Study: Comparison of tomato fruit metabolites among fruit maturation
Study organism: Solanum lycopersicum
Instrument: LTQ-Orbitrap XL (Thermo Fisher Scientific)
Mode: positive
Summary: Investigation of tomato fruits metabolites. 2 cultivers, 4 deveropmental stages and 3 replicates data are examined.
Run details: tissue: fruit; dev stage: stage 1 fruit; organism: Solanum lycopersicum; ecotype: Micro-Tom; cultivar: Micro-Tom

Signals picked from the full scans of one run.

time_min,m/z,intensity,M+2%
9.26,294.147,3.6e4,-
9.26,411.060,2.8e4,-
9.28,806.272,8.7e4,-
9.28,360.129,4.1e4,-
9.28,344.144,3.4e4,-
9.31,755.287,5.4e4,-
9.31,344.126,4.0e4,-
9.31,293.155,3.7e4,-
9.31,293.157,2.8e4,-
9.33,493.155,7.8e4,-
9.33,312.264,3.9e4,-
9.33,480.157,2.9e4,-
9.36,485.126,5.0e4,-
9.38,942.309,1.1e5,-
9.38,463.145,3.9e4,-
9.38,531.171,3.0e4,-
9.38,450.160,3.0e4,-
9.38,139.039,2.8e4,-
9.41,301.092,5.4e4,-
9.41,487.103,4.5e4,-
9.41,374.145,4.4e4,-
9.41,517.064,4.2e4,-
9.41,516.056,3.4e4,-
9.44,398.202,6.7e4,-
9.44,306.118,3.3e4,-
9.47,448.194,1.2e5,-
9.47,382.207,3.9e4,-
9.47,304.139,3.2e4,-
9.50,444.207,1.8e5,-
9.53,438.233,1.5e5,-
9.53,352.160,1.3e5,-
9.53,442.101,9.4e4,-
9.53,792.292,8.9e4,-
9.53,276.181,8.2e4,-
9.53,293.161,5.5e4,-
9.53,362.145,5.2e4,-
9.53,255.159,3.8e4,-
9.53,198.984,3.7e4,-
9.53,237.148,3.1e4,-
9.56,517.155,1.1e5,-
9.56,351.201,5.7e4,-
9.56,173.081,4.3e4,-
9.56,235.185,3.6e4,-
9.56,235.176,3.4e4,-
9.56,265.023,2.9e4,-
9.56,235.185,2.8e4,-
9.59,333.191,3.4e4,-
9.63,153.127,9.2e4,-
9.63,171.138,5.4e4,-
9.63,147.031,3.9e4,-
9.63,436.254,2.8e4,-
9.66,413.141,2.2e5,-
9.66,172.175,1.1e5,-
9.66,163.662,6.7e4,-
9.66,281.099,3.6e4,-
9.69,343.343,6.7e4,-
9.69,436.218,3.9e4,-
9.72,568.260,1.8e5,-
9.72,302.123,1.6e5,-
9.72,285.097,1.2e5,-
9.72,379.136,3.1e4,-
9.75,265.160,4.0e4,-
9.77,475.192,5.6e4,-
9.77,274.165,5.5e4,-
9.77,266.152,3.0e4,-
9.80,177.055,1.6e5,-
9.80,392.191,1.4e5,-
9.80,257.186,5.9e4,-
9.80,193.050,5.1e4,-
9.80,433.170,4.2e4,-
9.80,450.197,4.1e4,-
9.80,327.401,3.1e4,-
9.80,248.128,2.7e4,-
9.83,430.228,2.3e5,-
9.83,532.250,1.4e5,-
9.83,230.139,8.1e4,-
9.83,265.162,3.7e4,-
9.83,265.148,3.5e4,-
9.83,251.149,2.9e4,-
9.86,323.160,5.1e4,-
9.92,319.151,2.3e5,-
9.92,374.145,1.9e5,-
9.92,195.065,1.0e5,-
9.92,376.160,8.4e4,-
9.92,380.192,2.7e4,-
9.95,427.378,4.3e4,-
9.95,600.286,3.7e4,-
9.95,132.004,3.2e4,-
9.95,273.170,2.8e4,-
9.98,124.015,3.3e4,-
10.02,368.156,2.8e4,-
10.05,307.092,3.2e4,-
10.08,165.055,9.6e4,-
10.08,327.107,9.2e4,-
10.08,344.134,7.7e4,-
10.08,478.228,5.1e4,-
10.08,806.308,4.8e4,-
10.08,230.175,4.7e4,-
10.11,258.170,7.2e4,-
10.11,408.223,4.1e4,-
10.11,391.196,3.7e4,-
10.11,109.373,3.2e4,-
10.15,179.070,7.0e4,-
10.15,556.239,4.9e4,-
10.18,244.118,1.8e5,-
10.18,366.177,9.1e4,-
10.18,502.239,7.4e4,-
10.21,390.176,8.5e4,-
10.21,193.086,7.5e4,-
10.21,313.139,3.7e4,-
10.21,296.113,2.8e4,-
10.24,153.127,5.4e4,-
10.27,483.244,4.6e4,-
10.27,351.201,4.0e4,-
10.27,333.191,3.5e4,-
10.29,510.182,5.9e4,-
10.29,448.181,4.0e4,-
10.29,442.092,2.7e4,-
10.32,559.124,2.8e4,-
10.35,767.234,3.0e4,-
10.35,577.467,2.7e4,-
10.37,355.093,1.8e5,-
10.37,131.086,1.6e5,-
10.37,454.019,1.1e5,-
10.37,355.085,1.0e5,-
10.37,419.073,7.5e4,-
10.37,355.074,7.3e4,-
10.37,411.162,6.3e4,-
10.37,797.195,5.9e4,-
10.37,327.419,5.0e4,-
10.37,443.100,5.0e4,-
10.37,198.981,5.0e4,-
10.37,425.066,4.5e4,-
10.37,394.243,4.3e4,-
10.37,568.163,4.1e4,-
10.37,163.044,4.0e4,-
10.37,355.029,3.2e4,-
10.37,588.077,2.9e4,-
10.37,809.122,2.8e4,-
10.37,355.011,2.7e4,-
10.39,794.381,2.1e5,-
10.39,434.238,1.5e5,-
10.39,163.041,1.0e5,-
10.39,191.107,9.8e4,-
10.39,355.081,9.6e4,-
10.39,455.027,9.3e4,-
10.39,355.132,8.3e4,-
10.39,356.113,7.3e4,-
10.39,371.170,5.7e4,-
10.39,355.047,5.2e4,-
10.39,238.055,5.1e4,-
10.39,355.152,4.6e4,-
10.39,796.187,4.4e4,-
10.39,787.240,3.6e4,-
10.39,355.188,3.4e4,-
10.39,391.115,3.3e4,-
10.39,471.071,3.3e4,-
10.39,753.196,3.1e4,-
10.39,355.015,3.0e4,-
10.39,793.150,2.8e4,-
10.42,355.064,5.6e4,-
10.42,355.140,5.5e4,-
10.42,355.148,5.1e4,-
10.44,745.210,6.3e4,-
10.44,549.254,5.6e4,-
10.44,181.050,4.6e4,-
10.44,913.204,2.8e4,-
10.47,400.160,2.6e5,-
10.47,559.109,2.0e5,-
10.47,389.181,1.8e5,-
10.47,731.180,1.6e5,12
10.47,551.123,1.1e5,-
10.47,374.076,9.7e4,-
10.47,1087.251,6.0e4,28
10.47,393.058,5.6e4,-
10.47,406.218,5.0e4,-
10.47,198.983,4.9e4,-
10.47,225.528,4.8e4,-
10.47,145.028,4.7e4,-
10.47,406.222,4.3e4,-
10.47,327.412,4.1e4,-
10.47,733.156,3.9e4,-
10.47,736.157,3.6e4,-
10.47,189.728,3.3e4,-
10.47,387.201,3.1e4,-
10.47,189.744,3.1e4,-
10.47,337.092,3.1e4,-
10.47,246.041,3.0e4,-
10.47,577.352,3.0e4,-
10.47,189.752,2.9e4,-
10.47,189.736,2.9e4,-
10.47,189.740,2.8e4,-
10.47,189.747,2.8e4,-
10.47,226.547,2.7e4,-
10.49,753.162,1.3e5,-
10.49,728.171,1.1e5,-
10.49,963.376,1.1e5,-
10.49,762.109,9.0e4,-
10.49,1116.204,7.1e4,33
10.49,543.134,6.0e4,-
10.49,217.542,4.0e4,-
10.49,751.166,3.0e4,-
10.51,377.084,1.5e5,-
10.51,382.062,8.3e4,-
10.51,355.164,3.3e4,-
10.51,355.038,3.2e4,-
10.54,355.124,9.5e4,-
10.54,355.077,8.5e4,-
10.54,355.128,7.9e4,-
10.54,355.057,4.6e4,-
10.54,198.984,4.3e4,-
10.54,355.152,3.3e4,-
10.54,664.293,2.7e4,-
10.56,355.116,1.0e5,-
10.56,274.201,8.0e4,-
10.56,439.055,6.1e4,-
10.56,494.187,3.4e4,-
10.59,774.282,2.3e5,10
10.59,808.360,1.9e5,-
10.59,373.113,4.6e4,-
10.59,327.398,4.6e4,-
10.59,185.117,4.3e4,-
10.59,356.097,3.7e4,-
10.59,271.118,3.3e4,-
10.61,295.102,1.7e5,-
10.61,822.339,9.8e4,-
10.61,1014.366,9.2e4,-
10.61,218.102,8.6e4,-
10.61,448.218,7.4e4,-
10.61,403.160,5.5e4,-
10.61,382.207,4.3e4,-
10.61,390.139,4.2e4,-
10.61,425.142,4.0e4,-
10.61,378.044,3.3e4,-
10.61,259.081,3.0e4,-
10.63,806.308,1.7e5,-
10.63,508.202,1.4e5,-
10.63,276.181,1.2e5,-
10.66,725.313,5.5e4,-
10.66,670.219,3.0e4,-
10.66,456.071,2.9e4,-
10.68,160.133,9.2e4,-
10.68,360.129,3.8e4,-
10.71,340.160,2.3e5,-
10.71,322.186,7.3e4,-
10.71,177.055,4.6e4,-
10.71,305.123,2.8e4,-
10.76,130.050,2.8e5,-
10.76,198.097,2.2e5,-
10.76,180.087,2.2e5,-
10.76,852.313,1.6e5,13
10.76,166.086,1.6e5,-
10.76,204.087,8.8e4,-
10.76,132.102,7.1e4,-
10.76,522.218,6.0e4,-
10.76,238.071,5.7e4,-
10.76,104.071,5.0e4,-
10.76,128.071,4.0e4,-
10.76,146.081,3.5e4,-
10.76,280.995,3.2e4,-
10.76,538.249,3.0e4,-
10.79,163.060,1.9e5,-
10.79,241.107,1.5e5,-
10.79,248.113,1.1e5,-
10.79,434.202,6.5e4,-
10.79,109.028,5.1e4,-
10.79,223.097,3.4e4,-
10.79,399.165,2.9e4,-
10.82,441.137,3.3e4,-
10.82,607.235,3.2e4,-
10.82,235.186,2.8e4,-
10.85,159.102,1.1e5,-
10.85,822.303,7.3e4,-
10.85,457.112,6.9e4,-
10.85,407.063,2.8e4,-
10.88,177.112,2.4e5,-
10.88,199.180,5.7e4,-
10.88,375.126,4.6e4,-
10.88,340.197,4.2e4,-
10.88,317.123,3.5e4,-
10.88,437.097,3.1e4,-
10.88,452.061,2.9e4,-
10.91,327.386,2.8e4,-
10.94,434.238,1.0e5,-
10.94,411.162,3.8e4,-
10.94,131.086,3.4e4,-
10.97,141.091,6.8e4,-
11.00,175.097,2.3e5,-
11.00,157.086,7.8e4,-
11.00,155.107,5.1e4,-
11.00,382.207,5.1e4,-
11.00,337.149,4.9e4,-
11.00,359.131,3.9e4,-
11.03,549.254,1.1e5,-
11.03,387.201,8.4e4,-
11.03,318.227,4.4e4,-
11.03,327.391,2.9e4,-
11.06,266.139,4.9e4,-
11.06,406.171,3.4e4,-
11.06,428.191,3.3e4,-
11.09,374.144,2.0e5,-
11.09,400.218,4.7e4,-
11.09,380.191,3.9e4,-
11.09,450.270,3.0e4,-
11.12,408.223,6.9e4,-
11.12,441.175,3.4e4,-
11.15,387.128,7.8e4,-
11.15,282.097,7.3e4,-
11.15,207.065,6.4e4,-
11.15,432.186,4.3e4,-
11.18,409.110,4.2e4,-
11.18,406.243,3.9e4,-
11.18,207.102,3.1e4,-
11.18,444.207,2.8e4,-
11.22,502.239,1.9e5,-
11.22,394.243,1.2e5,-
11.22,232.191,5.4e4,-
11.22,211.060,2.9e4,-
11.22,385.149,2.9e4,-
11.22,819.916,2.8e4,-
11.25,276.217,1.5e5,-
11.25,440.176,3.0e4,-
11.28,235.184,3.6e4,-
11.28,376.179,3.5e4,-
11.28,327.396,2.9e4,-
11.31,464.212,2.7e5,-
11.31,456.136,9.8e4,-
11.31,277.166,5.1e4,-
11.31,155.003,3.4e4,-
11.34,160.141,2.5e5,-
11.34,362.181,2.7e4,-
11.38,198.982,3.4e4,-
11.40,279.243,7.3e4,-
11.40,177.161,3.3e4,-
11.40,548.197,3.2e4,-
11.40,453.252,3.0e4,-
11.40,1124.682,2.7e4,-
11.43,129.139,2.3e5,-
11.43,276.180,2.1e5,-
11.43,211.133,1.0e5,-
11.43,178.171,8.3e4,-
11.43,390.741,6.0e4,-
11.43,112.112,5.4e4,-
11.43,290.160,4.1e4,-
11.43,118.447,2.7e4,-
11.45,442.192,1.3e5,-
11.45,379.100,4.9e4,-
11.45,475.211,4.8e4,-
11.45,133.101,4.5e4,-
11.45,177.163,3.8e4,-
11.45,428.155,3.5e4,-
11.45,109.065,3.3e4,-
11.45,177.174,3.0e4,-
11.45,441.070,2.9e4,-
11.47,177.055,1.6e5,-
11.47,407.155,1.0e5,-
11.47,177.172,3.7e4,-
11.47,353.319,3.3e4,-
11.47,353.339,2.8e4,-
11.50,371.254,9.9e4,-
11.50,279.170,4.2e4,-
11.50,373.186,3.2e4,-
11.52,394.243,1.1e5,-
11.52,822.303,1.1e5,10
11.52,177.171,5.2e4,-
11.52,406.216,3.9e4,-
11.52,353.336,3.8e4,-
11.52,406.193,3.8e4,-
11.52,565.341,3.1e4,-
11.54,367.196,5.1e4,-
11.54,394.207,4.1e4,-
11.54,187.133,3.9e4,-
11.54,427.127,3.3e4,-
11.54,406.220,3.2e4,-
11.56,389.155,1.6e5,-
11.56,434.238,1.3e5,-
11.56,210.076,5.4e4,-
11.56,214.067,4.8e4,-
11.56,197.117,4.4e4,-
11.56,570.276,4.3e4,-
11.56,427.136,4.0e4,-
11.56,384.223,3.5e4,-
11.56,433.145,2.7e4,-
11.59,404.228,1.8e5,-
11.59,422.202,9.2e4,-
11.59,198.984,4.0e4,-
11.59,534.182,3.2e4,-
11.61,353.171,7.4e4,-
11.61,442.228,7.1e4,-
11.61,506.187,4.7e4,-
11.61,235.177,4.6e4,-
11.61,163.075,4.5e4,-
11.61,327.408,3.4e4,-
11.61,409.183,2.8e4,-
11.64,432.259,8.4e4,-
11.64,231.106,4.7e4,-
11.64,236.092,3.6e4,-
11.64,192.066,3.4e4,-
11.64,224.055,2.9e4,-
11.67,169.662,2.8e5,-
